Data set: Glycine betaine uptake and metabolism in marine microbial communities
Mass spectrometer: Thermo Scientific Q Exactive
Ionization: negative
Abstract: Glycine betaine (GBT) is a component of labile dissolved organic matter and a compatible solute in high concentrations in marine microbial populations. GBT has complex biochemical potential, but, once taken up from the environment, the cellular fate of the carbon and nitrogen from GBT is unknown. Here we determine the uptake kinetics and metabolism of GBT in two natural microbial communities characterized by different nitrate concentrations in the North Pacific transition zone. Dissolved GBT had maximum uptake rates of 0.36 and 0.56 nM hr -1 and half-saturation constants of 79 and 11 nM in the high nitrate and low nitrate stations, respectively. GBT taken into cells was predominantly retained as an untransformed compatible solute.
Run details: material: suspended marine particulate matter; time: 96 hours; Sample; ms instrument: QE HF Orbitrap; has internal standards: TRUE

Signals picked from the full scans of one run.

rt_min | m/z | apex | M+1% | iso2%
15.48 | 90.970 | 1.4e6 | - | -
15.49 | 60.870 | 8.1e5 | - | -
15.51 | 74.993 | 1.6e6 | - | -
15.54 | 106.040 | 4.6e6 | 6 | -
15.54 | 145.051 | 8.2e5 | - | -
15.56 | 107.035 | 1.7e6 | - | -
15.56 | 109.040 | 1.4e6 | - | -
15.59 | 60.870 | 8.2e5 | - | -
15.67 | 65.013 | 7.3e5 | - | -
15.69 | 116.927 | 8.2e5 | - | -
15.70 | 60.984 | 9.8e5 | - | -
15.78 | 61.114 | 8.5e5 | - | -
15.78 | 60.870 | 7.2e5 | - | -
15.81 | 91.029 | 8.3e5 | - | -
15.83 | 60.983 | 1.4e6 | - | -
15.95 | 90.970 | 1.5e6 | - | -
15.98 | 61.001 | 9.5e5 | - | -
16.03 | 60.982 | 1.1e6 | - | -
16.03 | 65.013 | 7.2e5 | - | -
16.13 | 96.959 | 3.9e6 | - | -
16.19 | 106.040 | 5.2e6 | - | -
16.19 | 132.056 | 1.4e6 | - | -
16.19 | 145.051 | 9.7e5 | - | -
16.21 | 61.002 | 7.6e5 | - | -
16.27 | 60.996 | 7.1e6 | - | -
16.27 | 90.970 | 1.6e6 | - | -
16.27 | 61.001 | 1.4e6 | - | -
16.35 | 60.870 | 7.5e5 | - | -
16.36 | 107.035 | 1.9e6 | - | -
16.36 | 60.983 | 1.4e6 | - | -
16.36 | 91.029 | 8.9e5 | - | -
16.38 | 83.024 | 1.8e6 | - | -
16.38 | 145.051 | 9.2e5 | - | -
16.39 | 90.970 | 1.5e6 | - | -
16.46 | 90.970 | 1.5e6 | - | -
16.47 | 61.000 | 1.5e6 | - | -
16.54 | 60.870 | 7.2e5 | - | -
16.55 | 106.040 | 8.4e6 | 7 | -
16.55 | 107.035 | 3.1e6 | - | -
16.55 | 83.024 | 3.0e6 | - | -
16.55 | 109.040 | 2.9e6 | 6 | -
16.55 | 145.051 | 1.6e6 | - | -
16.55 | 132.056 | 1.3e6 | - | -
16.55 | 91.029 | 1.3e6 | - | -
16.55 | 68.013 | 1.3e6 | - | -
16.55 | 65.013 | 1.1e6 | - | -
16.55 | 148.051 | 1.1e6 | - | -
16.55 | 82.029 | 9.9e5 | - | -
16.55 | 163.062 | 8.7e5 | - | -
16.55 | 136.051 | 8.6e5 | - | -
16.55 | 134.035 | 7.8e5 | - | -
16.55 | 66.009 | 7.5e5 | - | -
16.55 | 131.035 | 7.0e5 | - | -
16.57 | 60.983 | 1.3e6 | - | -
16.61 | 60.983 | 1.3e6 | - | -
16.68 | 61.001 | 1.5e6 | - | -
16.68 | 65.013 | 8.4e5 | - | -
16.72 | 61.000 | 1.5e6 | - | -
16.72 | 60.870 | 8.3e5 | - | -
16.77 | 74.993 | 1.8e6 | - | -
16.77 | 60.983 | 1.5e6 | - | -
16.83 | 60.988 | 7.1e6 | - | -
16.83 | 60.983 | 1.3e6 | - | -
16.88 | 60.982 | 7.3e5 | - | -
16.93 | 60.870 | 8.1e5 | - | -
16.94 | 90.970 | 1.7e6 | - | -
16.98 | 60.996 | 7.6e6 | - | -
17.01 | 60.870 | 7.1e5 | - | -
17.02 | 60.983 | 1.5e6 | - | -
17.12 | 60.870 | 7.9e5 | - | -
17.13 | 60.983 | 1.3e6 | - | -
17.20 | 60.983 | 1.4e6 | - | -
17.24 | 107.035 | 2.3e6 | - | -
17.24 | 109.040 | 1.5e6 | - | -
17.24 | 60.983 | 1.3e6 | - | -
17.24 | 132.056 | 1.2e6 | - | -
17.24 | 145.051 | 8.9e5 | - | -
17.27 | 61.001 | 1.5e6 | - | -
17.31 | 90.970 | 1.6e6 | - | -
17.32 | 106.040 | 6.0e6 | - | -
17.32 | 91.029 | 7.9e5 | - | -
17.34 | 109.040 | 1.5e6 | - | -
17.34 | 60.983 | 1.3e6 | - | -
17.47 | 60.983 | 1.5e6 | - | -
17.56 | 60.008 | 1.8e6 | - | -
17.56 | 90.970 | 1.5e6 | - | -
17.62 | 60.870 | 7.6e5 | - | -
17.66 | 74.993 | 1.7e6 | - | -
17.69 | 60.983 | 1.4e6 | - | -
17.72 | 60.008 | 1.9e6 | - | -
17.78 | 60.870 | 7.7e5 | - | -
17.80 | 145.051 | 9.1e5 | - | -
17.80 | 91.029 | 7.6e5 | - | -
17.81 | 90.970 | 1.7e6 | - | -
17.85 | 61.002 | 7.6e5 | - | -
17.88 | 107.035 | 1.8e6 | - | -
17.88 | 145.051 | 8.9e5 | - | -
18.00 | 62.996 | 7.9e6 | 2 | -
18.00 | 60.008 | 2.1e6 | 6 | -
18.00 | 60.983 | 1.6e6 | - | -
18.00 | 61.114 | 9.3e5 | - | -
18.00 | 60.870 | 8.9e5 | - | -
18.02 | 80.964 | 9.2e5 | - | -
18.05 | 61.000 | 1.6e6 | - | -
18.07 | 106.040 | 5.2e6 | - | -
18.07 | 83.024 | 1.6e6 | - | -
18.07 | 145.051 | 1.0e6 | - | -
18.08 | 91.029 | 8.1e5 | - | -
18.08 | 60.870 | 7.0e5 | - | -
18.13 | 60.988 | 7.3e6 | - | -
18.18 | 60.983 | 1.4e6 | - | -
18.19 | 106.040 | 4.5e6 | - | -
18.19 | 107.035 | 2.2e6 | - | -
18.30 | 60.870 | 6.9e5 | - | -
18.32 | 106.040 | 5.3e6 | - | -
18.38 | 61.002 | 1.2e6 | - | -
18.40 | 90.970 | 1.6e6 | - | -
18.43 | 60.870 | 8.1e5 | - | -
18.46 | 60.983 | 1.5e6 | - | -
18.47 | 60.870 | 7.5e5 | - | -
18.51 | 61.000 | 1.7e6 | - | -
18.60 | 61.001 | 1.4e6 | - | -
18.60 | 60.983 | 1.3e6 | - | -
18.60 | 60.870 | 7.7e5 | - | -
18.65 | 90.970 | 1.8e6 | - | -
18.71 | 106.040 | 6.0e6 | - | -
18.71 | 65.013 | 7.6e5 | - | -
18.76 | 60.983 | 1.3e6 | - | -
18.77 | 61.114 | 8.3e5 | - | -
18.79 | 60.870 | 8.0e5 | - | -
18.84 | 60.983 | 1.5e6 | - | -
18.85 | 90.970 | 1.6e6 | - | -
18.90 | 83.024 | 2.2e6 | - | -
18.90 | 91.029 | 1.1e6 | - | -
18.90 | 68.013 | 1.0e6 | - | -
18.95 | 107.035 | 2.9e6 | 4 | -
18.95 | 109.040 | 2.8e6 | - | -
18.95 | 65.013 | 2.0e6 | - | -
18.95 | 145.051 | 1.7e6 | - | -
18.95 | 136.051 | 1.1e6 | - | -
18.95 | 122.035 | 1.1e6 | - | -
18.95 | 148.051 | 1.1e6 | - | -
18.95 | 163.062 | 9.5e5 | - | -
18.95 | 92.024 | 9.4e5 | - | -
18.95 | 66.009 | 9.1e5 | - | -
18.95 | 134.035 | 8.4e5 | - | -
18.95 | 131.035 | 8.3e5 | - | -
18.95 | 82.029 | 7.2e5 | - | -
19.02 | 90.970 | 1.7e6 | - | -
19.02 | 60.870 | 8.7e5 | - | -
19.07 | 61.000 | 1.6e6 | - | -
19.13 | 61.114 | 9.2e5 | - | -
19.15 | 60.870 | 8.5e5 | - | -
19.17 | 90.970 | 1.8e6 | - | -
19.18 | 60.983 | 1.5e6 | - | -
19.20 | 60.996 | 7.3e6 | - | -
19.23 | 255.233 | 9.0e5 | - | -
19.34 | 60.870 | 7.7e5 | - | -
19.35 | 60.983 | 1.4e6 | - | -
19.48 | 91.029 | 1.1e6 | - | -
19.50 | 106.040 | 7.7e6 | 5 | -
19.50 | 107.035 | 2.8e6 | - | -
19.50 | 122.035 | 8.9e5 | - | -
19.50 | 92.024 | 7.5e5 | - | -
19.50 | 121.051 | 6.8e5 | - | -
19.50 | 105.045 | 6.8e5 | - | -
19.54 | 74.993 | 1.9e6 | - | -
19.54 | 60.870 | 6.8e5 | - | -
19.61 | 60.983 | 1.3e6 | - | -
19.64 | 60.870 | 7.1e5 | - | -
19.68 | 90.970 | 1.8e6 | - | -
19.70 | 60.983 | 1.5e6 | - | -
19.70 | 136.051 | 8.5e5 | - | -
19.70 | 66.009 | 7.2e5 | - | -
19.81 | 60.870 | 7.5e5 | - | -
19.87 | 61.000 | 1.4e6 | - | -
20.02 | 60.983 | 1.4e6 | - | -
20.02 | 60.870 | 7.5e5 | - | -
20.05 | 74.993 | 1.8e6 | - | -
20.08 | 60.983 | 1.4e6 | - | -
20.09 | 65.013 | 9.0e5 | - | -
20.11 | 90.970 | 1.9e6 | - | -
20.20 | 60.983 | 1.3e6 | - | -
20.31 | 60.996 | 7.0e6 | - | -
20.36 | 131.035 | 7.5e5 | - | -
20.36 | 60.870 | 7.3e5 | - | -
20.38 | 107.035 | 2.3e6 | - | -
20.42 | 109.040 | 3.2e6 | - | -
20.50 | 60.983 | 1.2e6 | - | -
20.53 | 61.000 | 1.5e6 | - | -
20.55 | 94.992 | 7.5e5 | - | -
20.57 | 109.040 | 1.6e6 | - | -
20.57 | 61.001 | 9.0e5 | - | -
20.57 | 60.870 | 8.6e5 | - | -
20.66 | 60.983 | 1.3e6 | - | -
20.72 | 60.983 | 1.2e6 | - | -
20.76 | 60.988 | 7.2e6 | - | -
20.76 | 83.024 | 2.3e6 | - | -
20.76 | 68.013 | 1.2e6 | - | -
20.77 | 132.056 | 1.8e6 | - | -
20.77 | 122.035 | 1.1e6 | - | -
20.77 | 65.013 | 1.0e6 | - | -
20.77 | 131.035 | 8.6e5 | - | -
20.77 | 120.056 | 8.1e5 | - | -
20.79 | 60.996 | 7.1e6 | - | -
20.82 | 156.012 | 8.8e6 | - | -
20.83 | 61.000 | 1.4e6 | - | -
21.02 | 131.035 | 8.4e5 | - | -
21.04 | 61.001 | 1.1e6 | - | -
21.05 | 60.870 | 8.0e5 | - | -
21.13 | 83.024 | 2.4e6 | - | -
21.13 | 121.051 | 7.9e5 | - | -
21.15 | 100.984 | 1.9e6 | - | -
21.15 | 162.959 | 6.9e5 | - | -
21.18 | 60.984 | 1.2e6 | - | -
21.20 | 61.000 | 1.4e6 | - | -
21.21 | 60.870 | 7.0e5 | - | -
21.27 | 60.983 | 1.3e6 | - | -
21.31 | 61.001 | 1.1e6 | - | -
21.43 | 61.001 | 1.4e6 | - | -
21.46 | 61.004 | 8.7e5 | - | -
21.48 | 60.870 | 7.7e5 | - | -
21.53 | 145.051 | 3.9e6 | - | -
21.53 | 130.040 | 2.6e6 | - | -
21.53 | 132.056 | 2.5e6 | - | -
21.53 | 159.067 | 1.3e6 | - | -
21.53 | 171.067 | 8.3e5 | - | -
21.54 | 83.024 | 3.1e7 | - | -
21.54 | 106.040 | 2.7e7 | 6 | -
21.54 | 109.040 | 1.3e7 | 5 | -
21.54 | 122.035 | 1.2e7 | - | -
21.54 | 107.035 | 1.1e7 | - | -
21.54 | 91.029 | 9.3e6 | 6 | -
21.54 | 92.024 | 8.8e6 | - | -
21.54 | 134.035 | 8.0e6 | - | -
21.54 | 95.024 | 7.5e6 | - | -
21.54 | 136.051 | 6.6e6 | - | -
21.54 | 148.051 | 5.7e6 | 8 | -
21.54 | 125.035 | 5.6e6 | - | -
21.54 | 119.024 | 5.2e6 | - | -
21.54 | 137.035 | 4.8e6 | - | -
21.54 | 97.040 | 4.1e6 | - | -
21.54 | 121.040 | 4.1e6 | - | -
21.54 | 131.035 | 4.1e6 | - | -
21.54 | 110.035 | 4.0e6 | - | -
21.54 | 124.051 | 3.8e6 | - | -
21.54 | 152.046 | 3.5e6 | - | -
21.54 | 164.046 | 3.5e6 | - | -
21.54 | 150.030 | 3.4e6 | - | -
21.54 | 105.045 | 3.2e6 | - | -
21.54 | 117.020 | 3.2e6 | - | -
21.54 | 163.062 | 3.1e6 | - | -
21.54 | 135.944 | 3.0e6 | - | -
21.54 | 118.040 | 3.0e6 | - | -
21.54 | 149.046 | 2.9e6 | - | -
21.54 | 146.035 | 2.8e6 | - | -
21.54 | 116.024 | 2.7e6 | - | -
21.54 | 175.062 | 2.6e6 | - | -
21.54 | 140.046 | 2.5e6 | - | -
21.54 | 139.050 | 2.4e6 | - | -
21.54 | 161.046 | 2.3e6 | - | -
21.54 | 120.056 | 2.3e6 | - | -
21.54 | 166.061 | 2.3e6 | - | -
21.54 | 121.051 | 2.3e6 | - | -
21.54 | 81.045 | 2.2e6 | - | -
21.54 | 160.051 | 2.2e6 | - | -
21.54 | 150.066 | 2.2e6 | - | -
21.54 | 123.055 | 2.2e6 | - | -
21.54 | 133.040 | 2.2e6 | - | -
21.54 | 133.051 | 2.1e6 | - | -
21.54 | 178.062 | 2.1e6 | - | -
21.54 | 82.040 | 2.1e6 | - | -
21.54 | 162.067 | 2.0e6 | - | -
21.54 | 94.029 | 2.0e6 | - | -
21.54 | 135.030 | 1.9e6 | - | -
21.54 | 191.057 | 1.8e6 | - | -
21.54 | 173.046 | 1.8e6 | - | -
21.54 | 147.030 | 1.7e6 | - | -
21.54 | 111.055 | 1.7e6 | - | -
21.54 | 187.062 | 1.7e6 | - | -
21.54 | 151.050 | 1.6e6 | - | -
21.54 | 193.073 | 1.6e6 | - | -
21.54 | 177.078 | 1.5e6 | - | -
21.54 | 127.050 | 1.5e6 | - | -
21.54 | 157.051 | 1.4e6 | - | -
21.54 | 154.061 | 1.4e6 | - | -
21.54 | 112.039 | 1.4e6 | - | -
21.54 | 137.046 | 1.4e6 | - | -
21.54 | 138.066 | 1.3e6 | - | -
21.54 | 189.078 | 1.3e6 | - | -
21.54 | 158.035 | 1.2e6 | - | -
21.54 | 188.057 | 1.2e6 | - | -
21.54 | 135.055 | 1.1e6 | - | -
21.54 | 147.067 | 1.1e6 | - | -
21.54 | 137.940 | 1.1e6 | - | -
21.54 | 202.073 | 1.1e6 | - | -
21.54 | 165.041 | 1.0e6 | - | -
21.54 | 217.073 | 1.0e6 | - | -
21.54 | 108.056 | 9.9e5 | - | -
21.54 | 121.027 | 8.5e5 | - | -
21.54 | 190.073 | 8.0e5 | - | -
21.54 | 96.056 | 7.6e5 | - | -
21.54 | 172.062 | 7.3e5 | - | -
21.54 | 147.019 | 7.1e5 | - | -
21.54 | 158.046 | 7.0e5 | - | -
21.54 | 216.089 | 6.8e5 | - | -
21.54 | 144.056 | 6.8e5 | - | -
21.54 | 174.067 | 6.8e5 | - | -
